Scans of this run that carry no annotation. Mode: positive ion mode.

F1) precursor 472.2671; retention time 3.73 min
86.0919 : 100 / 201.1220 : 48 / 120.0784 : 40 / 157.1319 : 31 / 129.0993 : 30 / 229.1550 : 28 / 110.0679 : 21 / 203.0993 : 20 / 177.0996 : 18 / 136.0738 : 17 / 203.0681 : 15 / 212.0909 : 14 / 143.1141 : 14 / 448.2339 : 14 / 231.0611 : 14 / 70.0593 : 13 / 215.1383 : 13 / 211.1441 : 12 / 231.0971 : 12 / 229.1186 : 11 / 147.1096 : 10 / 185.0567 : 10 / 227.1096 : 10 / 141.1013 : 10 / 183.1143 : 10 / 84.0400 : 10 / 205.0972 : 8 / 159.0889 : 8

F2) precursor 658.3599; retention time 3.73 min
279.1333 : 100 / 338.2018 : 70 / 386.7289 : 66 / 86.0925 : 44 / 70.0607 : 40 / 120.0775 : 33 / 230.1136 : 33 / 201.1246 : 33 / 129.0992 : 30 / 280.1356 : 30 / 338.7045 : 30 / 435.2538 : 24 / 387.2294 : 22 / 213.0850 : 20 / 136.0724 : 18 / 116.0675 : 17 / 229.1523 : 17 / 481.2854 : 17 / 84.0765 : 17 / 159.0880 : 16 / 266.1502 : 15 / 215.1361 : 15 / 227.1015 : 15 / 263.1376 : 15 / 324.2034 : 15 / 233.1317 : 14 / 288.1391 : 14 / 372.7264 : 14

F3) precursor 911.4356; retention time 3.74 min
258.1444 : 100 / 371.2310 : 51 / 231.0962 : 32 / 86.0918 : 29 / 293.1138 : 25 / 541.2144 : 23 / 422.1583 : 21 / 343.2334 : 20 / 534.2902 : 18 / 136.0749 : 17 / 265.1167 : 16 / 421.2061 : 15 / 230.1466 : 14 / 249.1073 : 13 / 911.4273 : 13 / 277.1515 : 12 / 393.2162 : 12 / 635.3378 : 12 / 259.1480 : 11 / 550.2524 : 10 / 259.0929 : 10 / 342.1290 : 10 / 369.1787 : 9 / 229.1528 : 9 / 168.0630 : 9 / 376.1818 : 9 / 372.2352 : 9 / 387.1896 : 9

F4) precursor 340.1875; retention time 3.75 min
229.1537 : 100 / 116.0669 : 69 / 197.1282 : 54 / 86.0920 : 50 / 70.0595 : 43 / 84.0408 : 16 / 120.0783 : 13 / 183.1478 : 11 / 230.1597 : 8 / 110.0668 : 8 / 183.1135 : 7 / 211.1430 : 7 / 141.0602 : 6 / 129.0972 : 6 / 118.0849 : 6 / 225.1157 : 4 / 130.0643 : 4 / 88.0344 : 3 / 117.0711 : 3 / 84.0780 : 3 / 169.1323 : 3 / 170.0535 : 3 / 267.1059 : 3 / 129.0606 : 3 / 103.0522 : 3 / 102.0538 : 3 / 113.0644 : 3 / 132.0997 : 3

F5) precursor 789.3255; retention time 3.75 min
406.1744 : 100 / 207.1118 : 94 / 461.2149 : 80 / 172.0698 : 62 / 303.1140 : 58 / 235.1071 : 55 / 444.1876 : 44 / 120.0765 : 35 / 136.0718 : 34 / 253.1188 : 33 / 245.1249 : 29 / 347.1373 : 28 / 86.0908 : 26 / 407.1741 : 25 / 229.1546 : 24 / 349.1534 : 23 / 273.1223 : 21 / 388.1619 : 21 / 462.2187 : 19 / 219.1128 : 19 / 201.1201 : 19 / 267.1139 : 18 / 213.0856 : 17 / 110.0669 : 17 / 537.2168 : 16 / 215.1398 : 16 / 274.1180 : 14 / 520.1895 : 14

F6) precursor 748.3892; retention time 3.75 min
129.0989 : 100 / 276.1692 : 48 / 245.0763 : 38 / 229.1549 : 32 / 120.0770 : 26 / 84.0766 : 21 / 748.3896 : 20 / 217.0809 : 20 / 86.0919 : 18 / 110.0662 : 17 / 392.1465 : 17 / 187.1052 : 15 / 102.0517 : 14 / 229.1181 : 13 / 263.1408 : 13 / 136.0719 : 12 / 277.1711 : 12 / 357.2557 : 12 / 173.1292 : 9 / 197.1281 : 9 / 70.0592 : 8 / 132.0987 : 8 / 130.1039 : 8 / 255.1452 : 8 / 159.0885 : 7 / 126.0545 : 7 / 199.0734 : 7 / 215.1399 : 7

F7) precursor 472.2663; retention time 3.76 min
120.0772 : 100 / 86.0921 : 91 / 201.1220 : 62 / 159.0900 : 45 / 129.0992 : 36 / 70.0608 : 31 / 211.1426 : 30 / 84.0758 : 28 / 203.1001 : 25 / 170.0587 : 23 / 183.1471 : 22 / 177.1008 : 22 / 132.1003 : 20 / 136.0721 : 19 / 132.0782 : 18 / 110.0676 : 17 / 84.0393 : 16 / 246.1800 : 15 / 143.1155 : 15 / 279.1351 : 15 / 157.1322 : 15 / 147.1095 : 14 / 231.0952 : 13 / 213.0855 : 13 / 141.0990 : 12 / 203.0668 : 12 / 185.0535 : 12 / 240.1316 : 12

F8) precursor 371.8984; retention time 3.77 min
86.0917 : 100 / 129.0996 : 92 / 70.0603 : 63 / 143.1151 : 62 / 120.0778 : 46 / 215.1379 : 39 / 229.1557 : 37 / 84.0761 : 34 / 102.0513 : 29 / 136.0719 : 26 / 159.0907 : 20 / 233.1297 : 20 / 243.1335 : 18 / 217.0826 : 14 / 181.0590 : 13 / 84.0379 : 12 / 110.0700 : 12 / 132.0979 : 12 / 141.0991 : 11 / 253.1615 : 11 / 112.0830 : 11 / 169.0980 : 11 / 130.0615 : 10 / 115.0842 : 10 / 157.1288 : 10 / 197.1650 : 10 / 197.1282 : 9 / 270.1957 : 8

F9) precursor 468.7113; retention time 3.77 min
159.0892 : 100 / 129.0994 : 64 / 170.0585 : 55 / 86.0923 : 36 / 132.0780 : 33 / 120.0774 : 27 / 104.0496 : 24 / 84.0760 : 24 / 130.0624 : 24 / 240.1337 : 18 / 190.0678 : 16 / 160.0919 : 12 / 136.0746 : 12 / 400.1150 : 11 / 171.0634 : 11 / 243.1688 : 10 / 260.1970 : 10 / 202.0874 : 9 / 130.1027 : 9 / 142.0656 : 8 / 110.0660 : 8 / 84.0399 : 8 / 88.0346 : 8 / 70.0606 : 8 / 231.0607 : 8 / 147.1141 : 8 / 285.0860 : 8 / 144.0770 : 7

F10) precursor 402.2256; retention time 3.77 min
173.1271 : 100 / 86.0924 : 63 / 254.1616 : 54 / 237.1354 : 37 / 185.1014 : 32 / 203.1022 : 26 / 120.0781 : 23 / 70.0598 : 21 / 129.1004 : 17 / 195.1131 : 16 / 259.1547 : 11 / 115.0823 : 11 / 128.1037 : 11 / 373.2368 : 11 / 212.1408 : 10 / 113.0666 : 10 / 217.1321 : 9 / 136.0734 : 8 / 384.2045 : 8 / 350.1707 : 8 / 143.1156 : 8 / 110.0680 : 7 / 159.0787 : 7 / 332.1696 : 7 / 84.0395 : 7 / 255.1685 : 7 / 201.1206 : 7 / 187.1452 : 6

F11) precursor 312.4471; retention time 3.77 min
110.0676 : 100 / 156.0750 : 89 / 86.0920 : 76 / 242.1976 : 65 / 70.0600 : 53 / 157.1068 : 47 / 270.1920 : 46 / 129.1001 : 44 / 84.0763 : 31 / 183.1486 : 30 / 112.0832 : 29 / 225.1686 : 29 / 155.0783 : 26 / 120.0787 : 25 / 284.1269 : 16 / 187.0698 : 15 / 269.2082 : 14 / 231.1237 : 13 / 102.0516 : 12 / 141.0640 : 12 / 253.1675 : 12 / 284.1716 : 10 / 127.0837 : 10 / 159.0760 : 10 / 243.2016 : 10 / 98.0564 : 9 / 271.1956 : 9 / 200.1380 : 9

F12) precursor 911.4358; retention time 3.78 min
258.1449 : 100 / 371.2293 : 48 / 86.0919 : 44 / 293.1141 : 31 / 343.2348 : 28 / 541.2173 : 21 / 534.2919 : 21 / 231.0964 : 20 / 663.3354 : 18 / 136.0723 : 17 / 259.1479 : 16 / 422.1544 : 16 / 911.4273 : 16 / 265.1165 : 16 / 792.3771 : 16 / 421.2100 : 14 / 277.1579 : 13 / 249.1075 : 13 / 249.1617 : 13 / 372.2331 : 13 / 506.3022 : 12 / 406.1984 : 12 / 360.1397 : 10 / 550.2556 : 10 / 635.3380 : 10 / 523.2034 : 9 / 378.1552 : 9 / 230.1489 : 9

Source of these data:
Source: Homo sapiens
Acquired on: maXis
Study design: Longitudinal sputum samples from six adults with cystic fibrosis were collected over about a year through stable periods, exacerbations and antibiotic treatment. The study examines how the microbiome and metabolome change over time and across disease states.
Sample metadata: material: sputum; clinical group: cystic fibrosis; extract: ethyl acetate and methanol; method: Bruker maXis Impact II, C18 reversed-phase LC-MS/MS
Dataset: Longitudinal CF Sputum Samples
